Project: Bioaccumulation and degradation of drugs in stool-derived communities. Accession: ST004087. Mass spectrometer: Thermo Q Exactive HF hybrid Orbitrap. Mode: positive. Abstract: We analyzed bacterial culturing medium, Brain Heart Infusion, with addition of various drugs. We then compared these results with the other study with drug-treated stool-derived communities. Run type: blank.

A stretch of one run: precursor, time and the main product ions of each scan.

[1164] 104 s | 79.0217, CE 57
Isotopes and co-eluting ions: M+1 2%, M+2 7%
m/z       Int.
===================
61.0112   2385
62.0191   710
63.9983   10000
79.0217   9380

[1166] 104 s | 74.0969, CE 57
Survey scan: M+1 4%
m/z       Int.
===================
56.0500   149
57.0343   70
57.0705   185
74.0970   10000

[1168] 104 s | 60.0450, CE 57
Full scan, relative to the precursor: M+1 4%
m/z       Int.
===================
60.0450   10000
60.0677   83
60.0814   278

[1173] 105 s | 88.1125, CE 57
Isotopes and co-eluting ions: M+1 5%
m/z       Int.
===================
60.0813   242
65.0808   205
70.0658   647
88.1125   10000

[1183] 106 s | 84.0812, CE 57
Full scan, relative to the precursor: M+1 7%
m/z       Int.
===================
56.0501   3296
84.0813   10000

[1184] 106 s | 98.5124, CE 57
m/z       Int.
===================
55.9349   3635
56.9429   7754
72.9377   10000
87.0044   2294
90.9481   4441

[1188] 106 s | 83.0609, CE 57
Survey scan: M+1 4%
m/z       Int.
===================
53.0389   292
55.0549   2375
56.0501   963
83.0608   10000

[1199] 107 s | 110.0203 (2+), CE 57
m/z       Int.
===================
50.8121   950
72.9378   1138
84.6441   959
87.0043   10000
96.0098   2039
113.9638  3154
131.9746  2181
142.2325  982
163.9305  927
166.0124  1036
209.2383  1066

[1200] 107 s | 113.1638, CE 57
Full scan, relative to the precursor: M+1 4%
m/z       Int.
===================
68.0502   10000

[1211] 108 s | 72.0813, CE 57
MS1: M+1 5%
m/z       Int.
===================
55.0548   10000
56.0502   873
57.0579   4534
72.0813   8413

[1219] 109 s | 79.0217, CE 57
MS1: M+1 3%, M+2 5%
m/z       Int.
===================
61.0113   2324
62.0191   762
62.9905   426
63.9983   10000
79.0217   9766

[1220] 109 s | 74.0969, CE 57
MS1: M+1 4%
m/z       Int.
===================
56.0501   230
57.0704   232
74.0970   10000

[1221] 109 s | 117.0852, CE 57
m/z       Int.
===================
63.8845   546
70.0656   671
71.0691   1219
72.0449   865
74.0971   1140
75.1002   1105
89.0908   1092
109.8863  552
117.0853  10000

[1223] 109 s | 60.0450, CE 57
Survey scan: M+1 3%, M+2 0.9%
m/z       Int.
===================
60.0450   10000
60.0643   2205

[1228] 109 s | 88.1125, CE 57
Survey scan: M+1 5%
m/z       Int.
===================
55.0003   198
60.0814   217
70.0657   423
88.1125   10000

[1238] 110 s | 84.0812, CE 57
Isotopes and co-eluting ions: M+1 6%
m/z       Int.
===================
56.0501   3323
84.0813   10000

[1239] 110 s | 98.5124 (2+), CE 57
m/z       Int.
===================
55.9350   3206
56.9428   8638
72.9376   10000
81.0702   1285
87.0044   1649
90.9481   4124
113.9639  1584
137.3849  1158

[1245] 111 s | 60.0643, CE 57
m/z       Int.
===================
60.0450   10000
60.0643   2925

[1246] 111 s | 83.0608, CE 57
m/z       Int.
===================
55.0549   1021
83.0608   10000

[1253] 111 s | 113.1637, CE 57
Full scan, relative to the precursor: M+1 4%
m/z       Int.
===================
66.1159   591
68.1300   242
69.1378   3835
113.1638  10000

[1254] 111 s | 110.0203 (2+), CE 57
m/z       Int.
===================
56.5815   1957
63.8172   2140
69.0453   2237
85.1087   1811
87.0046   10000
87.7299   1849
89.1030   1876
90.1307   1745
91.7145   2174
113.9637  3317
116.2099  2102
131.9744  3325
152.8506  2010

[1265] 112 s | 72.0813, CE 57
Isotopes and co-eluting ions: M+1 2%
m/z       Int.
===================
53.0390   515
55.0548   10000
56.0501   895
57.0579   4043
72.0813   7227

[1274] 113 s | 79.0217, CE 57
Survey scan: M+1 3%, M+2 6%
m/z       Int.
===================
61.0113   2354
62.0190   714
62.9905   411
63.9983   10000
79.0217   9287

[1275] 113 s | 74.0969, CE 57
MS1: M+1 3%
m/z       Int.
===================
50.9828   69
56.0500   286
57.0340   158
57.0704   215
74.0970   10000

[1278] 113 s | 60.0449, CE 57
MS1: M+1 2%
m/z       Int.
===================
60.0450   10000
60.0582   1282
60.0643   3921

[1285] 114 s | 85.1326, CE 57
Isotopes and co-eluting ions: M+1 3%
m/z       Int.
===================
66.1159   9829
68.1300   10000
85.1326   4336

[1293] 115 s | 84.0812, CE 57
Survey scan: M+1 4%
m/z       Int.
===================
56.0501   2825
59.3116   562
59.6158   597
65.1095   5835
66.1158   2411
67.1238   6655
71.7931   457
78.7623   508
84.0813   10000

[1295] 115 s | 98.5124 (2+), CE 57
m/z       Int.
===================
55.9350   3467
56.9428   10000
72.9376   9575
73.4203   1418
75.8003   1288
81.0454   1404
87.0048   2250
90.9481   3076
92.4786   1450
108.9586  1851
113.9635  1976
117.3751  1836

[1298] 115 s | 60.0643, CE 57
m/z       Int.
===================
60.0450   10000
60.0581   1996
60.0643   5605

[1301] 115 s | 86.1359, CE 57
m/z       Int.
===================
56.0503   1419
57.0581   3010
69.0346   4931
69.0704   10000

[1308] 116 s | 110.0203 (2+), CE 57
m/z       Int.
===================
50.4526   2137
60.7317   2103
69.0454   3062
87.0045   10000
96.0096   2542
113.9638  2437
198.5537  2170

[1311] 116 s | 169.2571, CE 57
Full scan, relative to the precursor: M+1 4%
m/z       Int.
===================
70.0655   8081
128.9508  7490
146.9616  10000

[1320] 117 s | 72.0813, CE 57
m/z       Int.
===================
55.0548   10000
56.0501   947
57.0579   4187
72.0813   8486

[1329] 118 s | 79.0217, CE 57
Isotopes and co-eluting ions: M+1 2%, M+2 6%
m/z       Int.
===================
61.0112   2339
62.0190   720
63.9983   10000
79.0217   9185

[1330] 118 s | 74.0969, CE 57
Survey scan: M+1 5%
m/z       Int.
===================
56.0500   305
57.0453   175
57.0705   257
60.8957   102
74.0969   10000

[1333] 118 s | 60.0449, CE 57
m/z       Int.
===================
60.0450   10000
60.0581   2952
60.0642   8882

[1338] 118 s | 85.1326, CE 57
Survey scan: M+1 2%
m/z       Int.
===================
66.1159   9194
68.1300   10000
85.1326   4314

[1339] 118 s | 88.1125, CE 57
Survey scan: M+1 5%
m/z       Int.
===================
56.0171   213
60.0814   333
70.0659   1187
88.1126   10000

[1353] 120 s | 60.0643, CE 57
m/z       Int.
===================
60.0450   10000
60.0582   2122
60.0643   6387

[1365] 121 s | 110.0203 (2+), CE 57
m/z       Int.
===================
58.6873   3244
65.1372   4308
82.0656   4150
87.0045   10000
113.9632  5444
174.6140  4139

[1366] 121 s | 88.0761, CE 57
m/z       Int.
===================
70.0656   4273
88.0762   10000

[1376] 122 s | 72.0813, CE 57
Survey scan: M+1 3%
m/z       Int.
===================
53.0392   410
55.0548   10000
56.0500   1052
57.0579   4753
72.0813   7466

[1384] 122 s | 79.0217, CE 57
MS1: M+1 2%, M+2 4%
m/z       Int.
===================
61.0112   2373
62.0190   784
63.9983   10000
79.0217   9888

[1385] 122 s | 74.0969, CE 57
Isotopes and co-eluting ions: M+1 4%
m/z       Int.
===================
52.8087   110
54.0299   103
54.5309   107
56.0501   817
57.0343   151
57.0705   379
57.2824   119
74.0969   10000

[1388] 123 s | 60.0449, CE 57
m/z       Int.
===================
60.0450   10000
60.0584   3076
60.0643   9478

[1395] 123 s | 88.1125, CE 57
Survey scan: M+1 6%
m/z       Int.
===================
54.7696   359
67.4561   356
70.0659   1588
70.3622   444
88.1125   10000

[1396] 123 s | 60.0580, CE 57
m/z       Int.
===================
60.0450   10000
60.0584   2756
60.0643   8818

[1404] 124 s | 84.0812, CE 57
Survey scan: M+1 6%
m/z       Int.
===================
56.0500   4326
56.6815   623
62.1901   574
84.0813   10000

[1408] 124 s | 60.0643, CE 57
m/z       Int.
===================
60.0450   10000
60.0580   2317
60.0643   8789

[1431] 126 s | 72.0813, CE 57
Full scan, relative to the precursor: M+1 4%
m/z       Int.
===================
53.0391   703
55.0548   10000
56.0501   1376
57.0579   4260
72.0813   7812

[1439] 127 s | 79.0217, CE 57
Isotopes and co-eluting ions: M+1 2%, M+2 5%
m/z       Int.
===================
61.0112   2374
62.0190   688
62.9905   490
63.9983   9961
79.0217   10000

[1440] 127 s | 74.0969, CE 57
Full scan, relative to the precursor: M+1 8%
m/z       Int.
===================
56.0500   577
57.0341   218
57.0704   168
74.0970   10000

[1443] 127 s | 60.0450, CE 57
m/z       Int.
===================
60.0450   8115
60.0580   2783
60.0643   10000

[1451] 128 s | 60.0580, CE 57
m/z       Int.
===================
60.0450   8359
60.0579   2761
60.0643   10000

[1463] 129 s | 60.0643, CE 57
m/z       Int.
===================
60.0450   7563
60.0580   2935
60.0643   10000

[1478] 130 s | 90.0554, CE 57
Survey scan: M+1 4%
m/z       Int.
===================
72.0814   10000
78.9662   3484
90.0551   6445

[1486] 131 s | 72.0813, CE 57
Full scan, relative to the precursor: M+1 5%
m/z       Int.
===================
53.0392   443
55.0548   10000
56.0501   1042
57.0579   4280
72.0813   7744

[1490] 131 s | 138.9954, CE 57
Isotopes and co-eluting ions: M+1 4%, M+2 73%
m/z       Int.
===================
56.9429   10000

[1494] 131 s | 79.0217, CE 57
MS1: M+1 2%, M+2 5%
m/z       Int.
===================
61.0113   2493
62.0191   692
62.9905   430
63.9983   10000
79.0217   9116

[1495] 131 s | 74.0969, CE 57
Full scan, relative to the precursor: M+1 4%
m/z       Int.
===================
56.0502   539
57.0340   129
57.0705   328
59.5643   112
69.6294   113
74.0970   10000

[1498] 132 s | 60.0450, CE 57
m/z       Int.
===================
60.0450   10000
60.0578   2289
60.0643   8857

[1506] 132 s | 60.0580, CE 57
m/z       Int.
===================
60.0450   10000
60.0581   1707
60.0643   7837

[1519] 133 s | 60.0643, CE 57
m/z       Int.
===================
60.0450   10000
60.0581   1758
60.0643   7651

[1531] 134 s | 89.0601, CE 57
m/z       Int.
===================
65.8868   3743
72.0450   10000
72.0812   9424

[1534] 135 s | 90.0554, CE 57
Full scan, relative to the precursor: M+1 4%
m/z       Int.
===================
72.0814   10000
90.0551   8654

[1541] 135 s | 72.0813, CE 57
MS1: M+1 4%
m/z       Int.
===================
53.0392   512
55.0548   10000
56.0501   1171
57.0579   4180
72.0813   7764

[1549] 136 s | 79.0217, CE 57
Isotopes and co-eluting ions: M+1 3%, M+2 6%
m/z       Int.
===================
61.0112   2317
62.0190   693
63.9983   10000
79.0217   9561

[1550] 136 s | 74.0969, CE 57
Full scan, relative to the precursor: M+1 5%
m/z       Int.
===================
56.0501   647
57.0340   181
57.0705   350
60.2996   112
60.3106   118
74.0970   10000

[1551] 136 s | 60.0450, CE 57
m/z       Int.
===================
60.0450   10000
60.0581   1599
60.0643   7695

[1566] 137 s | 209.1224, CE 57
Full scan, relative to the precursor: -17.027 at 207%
m/z       Int.
===================
94.0736   1564
117.0671  1025
118.0736  1605
120.0772  1182
121.0841  3855
122.0904  3376
146.0921  1268
147.0994  2220
148.0731  921
149.0789  5820
150.0852  5366
190.0832  1906
191.0895  10000
192.0960  7632

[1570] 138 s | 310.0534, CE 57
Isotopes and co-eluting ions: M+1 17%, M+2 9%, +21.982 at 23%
m/z       Int.
===================
55.9350   2327
56.9427   2627
72.9376   3289
90.9482   2529
133.0842  3127
134.0902  10000
135.0973  7529
136.1057  5220
137.1123  4585
148.1057  9829
281.0522  9595
282.0586  7373
292.0208  3210
310.0542  6104

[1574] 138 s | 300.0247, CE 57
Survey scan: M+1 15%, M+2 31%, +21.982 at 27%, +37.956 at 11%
m/z       Int.
===================
90.9036   3806
133.0841  4023
134.0905  10000
135.0969  2522
136.1060  2264
137.1117  1262
146.0911  3074
147.0979  3145
148.1046  1287
238.0025  1783
256.0129  1349
281.9915  3096
282.9998  1271
300.0240  4512

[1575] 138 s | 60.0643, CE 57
m/z       Int.
===================
57.1429   224
57.9265   212
60.0643   10000

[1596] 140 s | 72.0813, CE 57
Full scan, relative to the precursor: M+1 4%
m/z       Int.
===================
53.0390   551
55.0548   10000
56.0501   1074
57.0579   4434
72.0813   8501

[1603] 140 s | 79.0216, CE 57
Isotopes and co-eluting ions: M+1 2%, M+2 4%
m/z       Int.
===================
61.0112   2362
62.0190   740
62.9905   429
63.9983   10000
79.0217   9077

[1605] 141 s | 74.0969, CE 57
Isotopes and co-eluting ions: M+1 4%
m/z       Int.
===================
56.0501   887
57.0340   187
57.0705   343
66.3625   107
74.0969   10000

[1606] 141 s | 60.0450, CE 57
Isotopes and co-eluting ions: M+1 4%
m/z       Int.
===================
55.1416   182
60.0450   10000

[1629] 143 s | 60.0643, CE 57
m/z       Int.
===================
60.0450   10000
60.0579   2069
60.0643   7183

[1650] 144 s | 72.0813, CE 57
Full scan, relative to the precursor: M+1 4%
m/z       Int.
===================
53.0392   539
55.0548   10000
56.0501   1013
57.0579   4622
72.0813   7603

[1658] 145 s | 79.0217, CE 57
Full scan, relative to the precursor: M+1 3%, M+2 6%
m/z       Int.
===================
61.0113   2288
62.0190   749
62.9906   411
63.9983   10000
79.0217   9390

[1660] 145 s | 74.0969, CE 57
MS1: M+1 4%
m/z       Int.
===================
50.4203   110
56.0501   929
57.0341   446
57.0705   301
60.5134   127
61.7938   105
63.8450   102
68.6432   114
74.0970   10000

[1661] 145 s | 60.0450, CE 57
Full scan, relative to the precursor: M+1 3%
m/z       Int.
===================
60.0450   10000
60.0579   2102
60.0643   7256

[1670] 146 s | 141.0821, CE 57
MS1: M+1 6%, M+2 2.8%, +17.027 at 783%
m/z       Int.
===================
62.0144   851
66.0426   10000
76.0284   712
78.0094   512
81.0310   483
81.0645   491
89.0539   636
90.0601   652
93.0643   2365
94.0707   6963
95.0493   745
105.0451  408
109.0258  810
141.0822  4924

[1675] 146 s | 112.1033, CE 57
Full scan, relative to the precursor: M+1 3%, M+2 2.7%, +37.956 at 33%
m/z       Int.
===================
60.0752   1967
66.0426   10000

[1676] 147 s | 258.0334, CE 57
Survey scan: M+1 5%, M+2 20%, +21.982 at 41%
m/z       Int.
===================
55.9350   597
56.9428   453
57.9492   429
61.0815   451
66.0425   739
72.9376   1140
88.9143   748
90.9481   733
166.9986  10000
185.0095  448
230.0389  3130
258.0343  2072

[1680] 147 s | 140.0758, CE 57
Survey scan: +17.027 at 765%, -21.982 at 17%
m/z       Int.
===================
54.9476   1220
57.9353   2489
66.0426   10000
92.0582   1461
93.0643   5981
111.9685  1555
116.9727  2319
129.9798  1115
140.0755  4297

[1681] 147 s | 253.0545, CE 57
m/z       Int.
===================
55.9349   1212
72.9377   1377
88.9146   1166
90.9480   648
98.9848   1411
99.9489   499
118.9987  463
148.9881  473
166.9985  10000
186.0490  540
190.0144  875
216.7779  408
230.0381  3538
253.0541  947

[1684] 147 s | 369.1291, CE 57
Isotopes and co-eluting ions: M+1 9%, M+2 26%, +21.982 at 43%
m/z       Int.
===================
66.0424   1010
72.0898   1020
72.9376   1067
76.9251   861
77.0248   981
166.9987  10000
369.1285  8550

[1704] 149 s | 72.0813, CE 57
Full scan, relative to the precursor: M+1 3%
m/z       Int.
===================
53.0391   486
55.0548   10000
56.0501   901
57.0579   4248
72.0813   7710

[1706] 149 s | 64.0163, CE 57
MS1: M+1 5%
m/z       Int.
===================
63.0701   10000

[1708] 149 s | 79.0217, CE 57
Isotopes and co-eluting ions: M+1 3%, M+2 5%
m/z       Int.
===================
61.0112   2435
62.0191   845
62.9906   475
63.9983   10000
79.0217   9331
